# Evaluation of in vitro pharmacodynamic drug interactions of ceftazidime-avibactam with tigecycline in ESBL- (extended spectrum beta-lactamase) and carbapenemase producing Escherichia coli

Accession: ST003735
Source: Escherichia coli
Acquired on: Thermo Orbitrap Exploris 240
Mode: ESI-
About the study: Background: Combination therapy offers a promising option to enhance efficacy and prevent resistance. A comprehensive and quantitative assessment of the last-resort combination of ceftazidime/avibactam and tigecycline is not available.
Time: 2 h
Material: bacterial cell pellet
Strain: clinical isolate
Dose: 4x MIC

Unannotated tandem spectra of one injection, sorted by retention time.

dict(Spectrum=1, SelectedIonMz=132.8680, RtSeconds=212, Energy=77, data=[(132.8681,100),(65.3663,2)])

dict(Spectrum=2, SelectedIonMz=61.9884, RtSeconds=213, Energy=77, data=[(61.9885,100),(45.9935,7)])

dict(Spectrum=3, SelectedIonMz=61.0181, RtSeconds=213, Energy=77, data=[(61.0181,100)])

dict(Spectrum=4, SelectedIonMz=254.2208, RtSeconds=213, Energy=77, data=[(254.2208,100),(176.1789,6),(179.9724,6)])

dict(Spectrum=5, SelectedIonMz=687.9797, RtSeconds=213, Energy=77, data=[(253.2174,100),(255.2331,44),(78.9591,18),(140.0119,6),(281.2491,6),(196.0381,3)])

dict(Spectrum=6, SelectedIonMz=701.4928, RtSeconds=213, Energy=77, data=[(281.2493,100),(255.2329,75),(253.2179,57),(267.2344,54),(78.9591,48),(152.9960,33),(254.2206,31),(268.2371,25),(282.2527,23),(161.1643,10),(96.8729,10),(136.0392,9),(155.9939,9),(695.4959,9)])

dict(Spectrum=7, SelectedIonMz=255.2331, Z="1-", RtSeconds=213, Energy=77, data=[(255.2331,100)])

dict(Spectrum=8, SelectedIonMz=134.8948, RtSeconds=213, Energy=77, data=[(134.8947,100),(99.9259,16),(43.0444,2),(119.9696,2)])

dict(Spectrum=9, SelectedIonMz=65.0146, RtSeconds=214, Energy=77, data=[(65.0146,100),(51.7465,4)])

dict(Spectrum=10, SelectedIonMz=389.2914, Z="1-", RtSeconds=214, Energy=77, data=[(184.6100,100),(122.5108,99),(203.3275,97),(158.9823,96),(51.8239,94)])

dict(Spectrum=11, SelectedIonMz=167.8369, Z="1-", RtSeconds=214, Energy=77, data=[(132.8682,100),(75.7547,8),(49.0466,8),(93.4344,8),(42.7242,7),(92.2296,7)])

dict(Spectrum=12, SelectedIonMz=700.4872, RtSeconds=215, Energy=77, data=[(253.2176,100),(267.2333,79),(281.2479,51),(78.9591,40),(255.2337,29),(152.9962,10),(263.2227,7),(479.5178,7),(544.6219,6)])

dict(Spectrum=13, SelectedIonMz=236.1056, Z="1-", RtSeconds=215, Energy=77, data=[(192.1161,100),(236.1059,99),(177.0933,97),(59.0136,40),(50.9532,28)])

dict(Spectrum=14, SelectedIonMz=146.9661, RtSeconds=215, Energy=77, data=[(61.9884,100),(46.4837,6),(40.5356,6),(48.5636,6)])

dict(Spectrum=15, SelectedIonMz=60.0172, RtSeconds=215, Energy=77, data=[(60.0173,100)])

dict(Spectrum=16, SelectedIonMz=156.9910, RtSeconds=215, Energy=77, data=[(59.0139,100),(132.9500,9)])

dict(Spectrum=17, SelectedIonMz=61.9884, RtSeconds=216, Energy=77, data=[(61.9885,100),(45.9935,6)])

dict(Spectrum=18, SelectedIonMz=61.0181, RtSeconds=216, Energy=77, data=[(61.0181,100)])

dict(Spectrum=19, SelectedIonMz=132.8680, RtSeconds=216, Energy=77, data=[(132.8681,100),(55.3169,2),(49.2214,2),(47.5874,2),(57.9658,2)])

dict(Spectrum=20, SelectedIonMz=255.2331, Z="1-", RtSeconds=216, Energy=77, data=[(255.2330,100),(183.1398,1)])

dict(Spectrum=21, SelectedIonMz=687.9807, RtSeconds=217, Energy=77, data=[(253.2174,100),(255.2330,39),(78.9591,19),(281.2491,6),(140.0119,5)])

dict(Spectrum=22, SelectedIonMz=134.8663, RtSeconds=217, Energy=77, data=[(134.8657,100),(99.9259,14),(48.9641,2)])

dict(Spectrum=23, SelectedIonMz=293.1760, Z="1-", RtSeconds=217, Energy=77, data=[(221.1548,100),(236.1056,66),(220.1470,50),(71.0140,8),(192.1158,6)])

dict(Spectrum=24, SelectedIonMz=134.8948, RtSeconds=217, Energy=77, data=[(134.8948,100),(99.9261,15),(116.0315,2)])

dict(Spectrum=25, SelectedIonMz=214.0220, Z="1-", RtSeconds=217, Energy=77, data=[(51.7143,100),(88.8995,94),(211.9073,88),(54.1594,85),(123.9513,82),(151.5738,79),(48.1536,73)])

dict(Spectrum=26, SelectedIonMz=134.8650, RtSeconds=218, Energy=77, data=[(134.8657,100),(99.9261,9),(68.0541,2),(53.0237,2)])

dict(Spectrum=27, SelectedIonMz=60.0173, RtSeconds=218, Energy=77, data=[(60.0173,100)])

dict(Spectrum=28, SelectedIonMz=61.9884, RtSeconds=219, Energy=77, data=[(61.9885,100),(45.9935,6)])

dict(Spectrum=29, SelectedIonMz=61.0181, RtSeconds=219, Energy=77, data=[(61.0181,100)])

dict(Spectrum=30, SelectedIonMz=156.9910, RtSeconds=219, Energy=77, data=[(59.0139,100),(57.6582,10),(63.2075,9),(40.7953,8)])

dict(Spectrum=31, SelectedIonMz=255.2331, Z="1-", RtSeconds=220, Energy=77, data=[(255.2331,100),(255.1613,1)])

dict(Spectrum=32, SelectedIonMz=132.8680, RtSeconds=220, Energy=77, data=[(132.8681,100),(71.8343,3),(65.2504,3)])

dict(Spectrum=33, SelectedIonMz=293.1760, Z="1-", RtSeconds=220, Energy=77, data=[(221.1548,100),(236.1055,65),(220.1470,43),(192.1160,6),(71.0139,6),(293.1785,4)])

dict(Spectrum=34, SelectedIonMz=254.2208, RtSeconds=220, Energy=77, data=[(254.2205,100),(73.0724,6),(51.9832,6),(174.9108,6)])

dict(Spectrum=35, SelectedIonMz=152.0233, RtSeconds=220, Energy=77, data=[(109.0244,100),(41.9986,87),(108.0202,34),(43.0021,17),(65.9988,15),(42.9956,12),(67.0021,6),(97.9597,5),(75.0833,5)])

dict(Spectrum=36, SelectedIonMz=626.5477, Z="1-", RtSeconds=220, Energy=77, data=[(144.4115,100),(521.8806,88),(88.0916,84),(575.9066,81),(172.7817,77)])

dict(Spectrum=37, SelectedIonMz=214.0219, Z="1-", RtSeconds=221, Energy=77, data=[(56.6654,100),(158.5290,98),(63.7691,96),(96.5963,94),(69.0689,92),(52.1677,91),(55.9107,90),(103.9094,89),(53.8793,84)])

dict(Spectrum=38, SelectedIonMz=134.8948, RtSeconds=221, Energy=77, data=[(134.8948,100),(99.9262,17),(91.5815,3)])

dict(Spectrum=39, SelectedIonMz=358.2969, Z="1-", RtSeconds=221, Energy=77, data=[(59.0140,100),(55.8839,34),(59.1316,31),(53.4959,28)])

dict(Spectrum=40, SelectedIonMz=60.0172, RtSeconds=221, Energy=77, data=[(60.0173,100)])

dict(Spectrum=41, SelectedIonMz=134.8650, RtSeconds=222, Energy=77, data=[(134.8656,100),(99.9259,17),(91.9991,3)])

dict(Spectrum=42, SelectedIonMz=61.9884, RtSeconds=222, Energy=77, data=[(61.9885,100),(45.9935,6)])

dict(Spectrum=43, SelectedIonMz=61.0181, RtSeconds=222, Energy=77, data=[(61.0181,100),(57.9774,1)])

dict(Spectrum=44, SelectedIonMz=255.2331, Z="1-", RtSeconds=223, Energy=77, data=[(255.2330,100),(183.1383,1)])

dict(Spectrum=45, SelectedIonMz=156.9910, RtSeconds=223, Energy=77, data=[(59.0139,100),(44.9618,13),(50.9825,11)])

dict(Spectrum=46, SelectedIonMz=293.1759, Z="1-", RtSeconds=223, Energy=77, data=[(221.1548,100),(236.1056,55),(220.1470,52),(192.1164,7),(71.0138,6),(193.1596,4),(218.0957,4)])

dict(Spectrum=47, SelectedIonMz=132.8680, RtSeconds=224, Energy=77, data=[(132.8681,100),(45.3911,3),(48.8711,3),(119.9157,3),(58.1808,3),(63.2425,3),(87.8327,3),(45.2496,3)])

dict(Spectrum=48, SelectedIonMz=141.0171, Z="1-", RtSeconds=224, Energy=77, data=[(59.0139,100)])

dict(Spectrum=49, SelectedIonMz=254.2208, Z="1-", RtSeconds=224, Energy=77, data=[(254.2206,100),(107.4194,13),(52.8561,9),(188.1980,8),(204.2557,8),(64.6776,8),(53.1226,8),(69.5942,8),(94.2163,7),(80.4098,7)])

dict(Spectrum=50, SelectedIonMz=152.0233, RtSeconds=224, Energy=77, data=[(109.0245,100),(41.9986,63),(108.0204,31),(43.0020,18),(65.9986,9),(127.0348,7),(67.0021,7),(81.0106,6),(55.9387,5)])

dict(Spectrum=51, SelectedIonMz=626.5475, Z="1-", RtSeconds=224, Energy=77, data=[(78.6538,100),(509.9677,96),(210.3595,84),(391.3989,83),(305.6764,82)])

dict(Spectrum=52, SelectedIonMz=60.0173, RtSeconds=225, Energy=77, data=[(60.0173,100)])

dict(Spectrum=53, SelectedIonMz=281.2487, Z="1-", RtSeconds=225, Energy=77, data=[(281.2487,100),(101.8702,1)])

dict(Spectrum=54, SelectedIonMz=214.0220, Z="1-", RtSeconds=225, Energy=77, data=[(93.5251,100),(173.3870,99),(190.0619,99),(124.1014,93)])

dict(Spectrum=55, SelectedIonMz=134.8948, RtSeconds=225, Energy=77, data=[(134.8947,100),(99.9258,14),(45.9691,2)])

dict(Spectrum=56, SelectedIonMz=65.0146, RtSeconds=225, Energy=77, data=[(65.0146,100)])

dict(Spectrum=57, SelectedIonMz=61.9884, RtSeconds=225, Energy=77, data=[(61.9885,100),(45.9935,7)])

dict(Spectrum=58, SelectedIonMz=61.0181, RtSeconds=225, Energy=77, data=[(61.0182,100)])

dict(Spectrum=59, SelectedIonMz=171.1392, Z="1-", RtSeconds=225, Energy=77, data=[(171.1396,100),(77.0800,20)])

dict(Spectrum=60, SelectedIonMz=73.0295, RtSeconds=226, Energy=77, data=[(73.0296,100),(61.0684,2)])

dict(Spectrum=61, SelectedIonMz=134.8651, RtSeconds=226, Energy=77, data=[(134.8658,100),(99.9260,13),(49.9472,2)])

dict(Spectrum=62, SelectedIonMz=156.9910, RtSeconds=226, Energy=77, data=[(59.0139,100),(63.9603,16),(143.8999,16),(94.9012,16)])

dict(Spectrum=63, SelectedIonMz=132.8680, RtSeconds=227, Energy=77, data=[(132.8681,100),(46.2295,2),(67.3688,2),(54.1423,2),(79.4101,2)])

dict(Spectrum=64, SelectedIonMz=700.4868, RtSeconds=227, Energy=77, data=[(253.2173,100),(267.2329,60),(281.2479,51),(78.9591,29),(255.2332,23),(152.9955,9),(155.8863,8)])

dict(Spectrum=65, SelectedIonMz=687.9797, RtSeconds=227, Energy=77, data=[(253.2174,100),(255.2330,44),(78.9591,19),(281.2484,7),(140.0119,6),(196.0376,3)])

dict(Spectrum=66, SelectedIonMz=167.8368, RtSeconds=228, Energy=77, data=[(132.8682,100),(47.7264,9),(48.0016,9),(80.3494,9),(41.7593,9)])

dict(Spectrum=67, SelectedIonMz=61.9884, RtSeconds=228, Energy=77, data=[(61.9885,100),(45.9935,7)])

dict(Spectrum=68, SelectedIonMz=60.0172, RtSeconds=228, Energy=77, data=[(60.0173,100)])

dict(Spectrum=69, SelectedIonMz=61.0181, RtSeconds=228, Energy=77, data=[(61.0182,100)])

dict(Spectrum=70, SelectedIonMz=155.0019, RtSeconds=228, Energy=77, data=[(107.7948,100),(138.0233,99),(82.5317,95),(58.9797,89),(51.4829,87),(41.1512,86),(40.3419,80)])

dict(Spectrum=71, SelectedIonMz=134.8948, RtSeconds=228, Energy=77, data=[(134.8948,100),(99.9259,15),(92.0260,2)])

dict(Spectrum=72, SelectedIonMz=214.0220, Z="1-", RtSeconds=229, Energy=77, data=[(52.8246,100),(104.2898,99),(61.2149,99),(66.7689,91),(76.0573,86),(88.4971,85)])

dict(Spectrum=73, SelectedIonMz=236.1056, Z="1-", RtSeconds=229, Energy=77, data=[(236.1041,100),(192.1162,48),(177.0934,43),(59.0141,30),(163.9711,17),(77.0191,15)])

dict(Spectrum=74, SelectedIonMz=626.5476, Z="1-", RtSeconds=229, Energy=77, data=[(530.1822,100),(106.1988,98),(137.6046,96),(389.3455,94),(191.6868,90),(106.3349,84),(104.5248,83),(75.9555,80)])

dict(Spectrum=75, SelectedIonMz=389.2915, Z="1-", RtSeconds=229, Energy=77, data=[(382.1766,100),(53.0399,93),(225.1941,92),(87.9067,87)])

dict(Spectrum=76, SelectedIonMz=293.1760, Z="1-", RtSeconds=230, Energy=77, data=[(221.1548,100),(236.1055,71),(220.1469,53),(192.1161,7),(71.0140,6),(293.1790,3),(193.1598,3)])

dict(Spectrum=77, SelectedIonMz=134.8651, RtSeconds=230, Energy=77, data=[(134.8657,100),(99.9260,15),(61.9340,2)])

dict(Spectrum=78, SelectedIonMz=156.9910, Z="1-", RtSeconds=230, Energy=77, data=[(59.0140,100),(43.4918,16),(143.2533,11),(55.5839,11),(58.0263,10)])

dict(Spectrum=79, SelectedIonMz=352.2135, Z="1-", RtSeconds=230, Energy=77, data=[(221.1559,100),(235.1214,82),(101.0475,65),(114.1395,59)])

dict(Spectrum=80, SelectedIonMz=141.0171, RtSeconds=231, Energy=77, data=[(59.0139,100)])

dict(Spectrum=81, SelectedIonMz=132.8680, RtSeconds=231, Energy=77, data=[(132.8680,100),(92.7109,2),(89.3971,2),(109.7723,2),(76.3890,2),(87.1303,2),(108.0156,2)])

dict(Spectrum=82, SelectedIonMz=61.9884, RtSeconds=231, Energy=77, data=[(61.9885,100),(45.9935,7)])

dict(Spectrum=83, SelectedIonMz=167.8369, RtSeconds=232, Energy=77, data=[(132.8681,100),(43.4122,7),(72.2789,6),(54.4963,6),(147.1608,6),(41.0207,6)])

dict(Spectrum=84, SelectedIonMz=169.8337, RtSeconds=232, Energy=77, data=[(134.8659,100),(132.8678,34),(169.8347,18),(49.1015,7),(59.5286,6),(57.6830,6),(68.5781,5)])

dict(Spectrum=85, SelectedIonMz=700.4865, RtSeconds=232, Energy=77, data=[(253.2166,100),(267.2332,89),(281.2480,54),(78.9590,49),(255.2328,23),(697.7632,10),(240.8973,9),(302.0074,9),(347.9263,9)])

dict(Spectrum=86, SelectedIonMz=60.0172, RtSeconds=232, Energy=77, data=[(60.0173,100)])

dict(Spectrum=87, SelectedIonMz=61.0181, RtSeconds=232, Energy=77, data=[(61.0182,100)])

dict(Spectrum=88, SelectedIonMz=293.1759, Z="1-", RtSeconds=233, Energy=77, data=[(221.1549,100),(236.1056,68),(220.1471,48),(192.1161,6),(71.0138,5)])

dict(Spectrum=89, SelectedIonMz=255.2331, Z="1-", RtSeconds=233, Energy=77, data=[(255.2331,100),(183.1385,1)])

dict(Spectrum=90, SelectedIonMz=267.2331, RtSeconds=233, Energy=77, data=[(267.2330,100),(59.0139,2)])

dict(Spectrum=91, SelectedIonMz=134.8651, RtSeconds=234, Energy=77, data=[(134.8657,100),(99.9261,15),(94.2786,2),(55.7559,2)])
